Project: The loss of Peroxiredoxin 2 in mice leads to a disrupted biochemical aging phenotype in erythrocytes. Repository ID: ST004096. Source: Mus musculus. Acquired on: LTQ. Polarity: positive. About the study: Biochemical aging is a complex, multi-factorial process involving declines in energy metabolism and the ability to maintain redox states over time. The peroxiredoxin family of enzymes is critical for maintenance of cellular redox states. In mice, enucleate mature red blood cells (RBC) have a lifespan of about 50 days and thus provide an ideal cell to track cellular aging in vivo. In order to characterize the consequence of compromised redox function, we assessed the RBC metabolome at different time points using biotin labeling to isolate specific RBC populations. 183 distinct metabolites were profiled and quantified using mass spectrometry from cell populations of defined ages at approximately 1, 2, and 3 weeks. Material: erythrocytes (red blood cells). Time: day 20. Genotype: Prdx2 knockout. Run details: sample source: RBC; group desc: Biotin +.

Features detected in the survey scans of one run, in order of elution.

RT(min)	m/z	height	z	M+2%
4.92	671.1	8.8e3	-	-
4.92	350.4	8.5e3	-	-
4.92	492.3	5.8e3	-	-
4.93	371.4	1.1e4	-	-
4.93	685.4	7.1e3	-	-
4.93	476.2	7.0e3	-	-
4.93	267.2	3.4e4	-	-
4.93	261.2	1.7e4	-	-
4.93	266.2	1.5e4	-	-
4.93	659.0	9.3e3	-	-
4.93	144.2	8.7e3	-	-
4.93	697.1	7.4e3	-	-
4.93	414.4	7.2e3	-	-
4.93	156.2	7.0e3	-	-
4.94	547.4	5.1e4	1	15
4.94	503.3	4.3e4	-	-
4.94	525.0	1.9e4	1	-
4.94	376.2	1.4e4	-	-
4.94	679.7	1.1e4	-	-
4.94	481.1	1.1e4	-	-
4.94	462.1	7.6e3	-	-
4.94	483.4	6.2e3	-	-
4.95	244.2	5.7e4	-	-
4.95	591.4	5.5e4	1	-
4.95	403.1	5.1e4	-	-
4.95	586.2	4.9e4	1	-
4.95	630.3	2.7e4	-	-
4.95	635.4	2.5e4	-	-
4.95	408.3	2.3e4	-	-
4.95	339.2	2.2e4	-	-
4.95	386.1	2.0e4	-	-
4.95	634.2	7.8e3	-	-
4.95	694.2	6.9e3	1	-
4.95	569.1	6.3e3	-	-
4.95	679.4	6.3e3	-	-
4.95	762.3	5.8e3	-	-
4.95	361.2	1.9e4	-	-
4.95	949.2	1.0e4	-	-
4.95	478.4	8.3e3	-	-
4.95	792.4	8.2e3	-	-
4.95	461.1	8.0e3	-	-
4.95	758.1	7.9e3	-	-
4.95	712.4	6.5e3	-	-
4.96	330.1	5.3e4	-	-
4.96	329.2	4.2e4	-	-
4.96	353.3	3.1e4	-	-
4.96	518.2	2.6e4	-	-
4.96	444.1	1.9e4	-	-
4.96	570.2	8.2e3	-	-
4.96	538.3	7.3e3	-	-
4.96	540.4	7.2e3	-	-
4.96	565.6	6.0e3	-	-
4.97	345.0	5.2e4	-	-
4.97	352.2	4.7e4	-	-
4.97	811.2	3.0e4	-	-
4.97	388.2	3.0e4	-	-
4.97	389.2	2.7e4	-	-
4.97	350.2	2.7e4	-	-
4.97	351.2	2.6e4	-	-
4.97	452.2	2.1e4	-	-
4.97	113.2	1.7e4	-	-
4.97	723.1	6.7e3	-	-
4.98	362.3	2.0e4	-	-
4.98	544.2	1.9e4	-	-
4.98	372.1	1.3e4	-	-
4.98	948.1	1.4e4	-	-
4.98	835.6	1.0e4	-	-
4.98	479.2	8.8e3	-	-
4.98	858.3	5.7e3	-	-
4.99	608.3	1.3e4	-	-
4.99	637.6	8.0e3	-	-
4.99	655.1	6.8e3	-	-
4.99	620.4	6.3e3	-	-
4.99	521.2	6.2e3	-	-
4.99	140.2	6.0e3	-	-
5.00	810.4	2.7e4	-	-
5.00	505.4	2.4e4	1	-
5.00	576.2	2.4e4	-	-
5.00	337.1	2.1e4	-	-
5.00	524.0	2.1e4	-	-
5.00	523.0	2.1e4	-	-
5.00	341.2	1.5e4	-	-
5.00	507.3	1.1e4	1	-
5.00	632.3	9.6e3	1	-
5.00	563.4	7.5e3	-	-
5.00	594.3	7.2e3	-	-
5.00	328.1	3.8e4	-	-
5.00	333.3	3.3e4	-	-
5.00	334.2	2.8e4	-	-
5.00	320.2	2.4e4	-	-
5.00	500.2	2.3e4	-	-
5.00	607.7	1.5e4	-	-
5.00	521.9	1.1e4	-	-
5.00	610.0	8.3e3	-	-
5.00	509.5	7.1e3	-	-
5.00	571.3	6.9e3	-	-
5.00	526.5	6.5e3	-	-
5.00	502.1	6.4e3	-	-
5.01	464.2	1.3e4	-	-
5.01	549.3	1.3e4	-	-
5.01	463.2	1.1e4	-	-
5.01	583.1	1.1e4	-	-
5.01	568.2	9.4e3	-	-
5.01	530.4	7.1e3	-	-
5.01	719.2	6.7e3	-	-
5.02	512.2	2.7e4	-	-
5.02	447.3	1.3e4	-	-
5.02	495.2	1.1e4	-	-
5.02	572.2	1.1e4	-	-
5.02	575.6	9.9e3	-	-
5.02	154.2	8.3e3	-	-
5.02	573.3	7.6e3	-	-
5.02	432.1	5.1e4	-	-
5.02	437.3	3.2e4	-	-
5.02	345.3	2.5e4	-	-
5.02	438.3	1.6e4	-	-
5.02	461.4	1.0e4	-	-
5.02	430.2	9.5e3	-	-
5.02	552.1	8.6e3	-	-
5.02	627.3	8.3e3	-	-
5.02	630.0	7.8e3	-	-
5.02	589.3	6.5e3	-	-
5.03	810.7	3.6e4	-	-
5.03	358.2	1.1e4	-	-
5.03	531.3	6.9e3	-	-
5.04	316.2	2.8e4	-	-
5.04	458.3	2.1e4	-	-
5.04	835.1	1.5e4	-	-
5.04	564.4	1.0e4	-	-
5.04	480.4	9.8e3	-	-
5.04	469.2	9.7e3	-	-
5.04	527.1	9.2e3	-	-
5.04	856.1	8.8e3	-	-
5.04	647.0	7.8e3	-	-
5.05	375.3	4.8e4	1	-
5.05	690.2	3.1e4	-	-
5.05	570.5	1.6e4	-	-
5.05	806.8	1.2e4	-	-
5.05	716.3	1.1e4	-	-
5.05	659.1	1.0e4	-	-
5.05	692.3	1.0e4	-	-
5.05	830.3	7.4e3	-	-
5.05	605.4	5.3e4	1	-
5.05	649.4	3.9e4	-	-
5.05	644.3	3.7e4	1	27
5.05	281.2	3.3e4	-	-
5.05	690.5	3.2e4	-	-
5.05	693.5	2.6e4	-	-
5.05	688.3	2.0e4	1	-
5.05	340.3	1.6e4	-	-
5.05	142.2	7.2e3	-	-
5.06	600.3	4.9e4	1	21
5.06	398.3	4.4e4	-	-
5.06	556.2	3.3e4	1	-
5.06	686.2	1.7e4	-	-
5.06	653.5	8.8e3	-	-
5.07	284.2	5.2e4	-	-
5.07	263.3	4.5e4	-	-
5.07	214.2	3.8e4	-	-
5.07	561.3	3.2e4	1	-
5.07	686.4	3.0e4	-	-
5.07	389.3	2.6e4	-	-
5.07	337.0	2.2e4	-	-
5.07	370.2	1.8e4	-	-
5.07	806.0	1.6e4	-	-
5.07	672.5	1.2e4	1	-
5.07	479.4	1.1e4	-	-
5.07	485.2	9.3e3	-	-
5.07	685.5	7.9e3	-	-
5.07	507.1	7.1e3	-	-
5.07	259.1	2.4e4	-	-
5.07	221.2	2.4e4	-	-
5.07	856.5	1.9e4	-	-
5.07	366.2	1.5e4	-	-
5.07	625.2	1.1e4	-	-
5.07	655.3	1.0e4	-	-
5.07	760.6	7.3e3	-	-
5.07	674.8	6.9e3	-	-
5.08	412.2	5.7e4	-	-
5.08	299.2	3.9e4	-	-
5.08	410.3	3.5e4	-	-
5.08	448.2	2.9e4	-	-
5.08	756.7	2.7e4	-	-
5.08	287.1	2.4e4	-	-
5.08	696.4	2.0e4	-	-
5.08	294.2	2.0e4	-	-
5.08	695.4	1.6e4	-	-
5.08	449.3	1.5e4	-	-
5.08	626.9	1.0e4	-	-
5.08	710.3	8.9e3	-	-
5.08	639.2	8.5e3	-	-
5.08	493.4	8.4e3	-	-
5.09	424.3	5.4e4	-	-
5.09	165.0	4.3e4	-	-
5.09	512.2	2.2e4	-	-
5.09	735.3	1.3e4	-	-
5.09	740.1	1.1e4	-	-
5.09	610.6	1.0e4	-	-
5.09	641.6	6.3e3	-	-
5.09	494.6	5.9e3	-	-
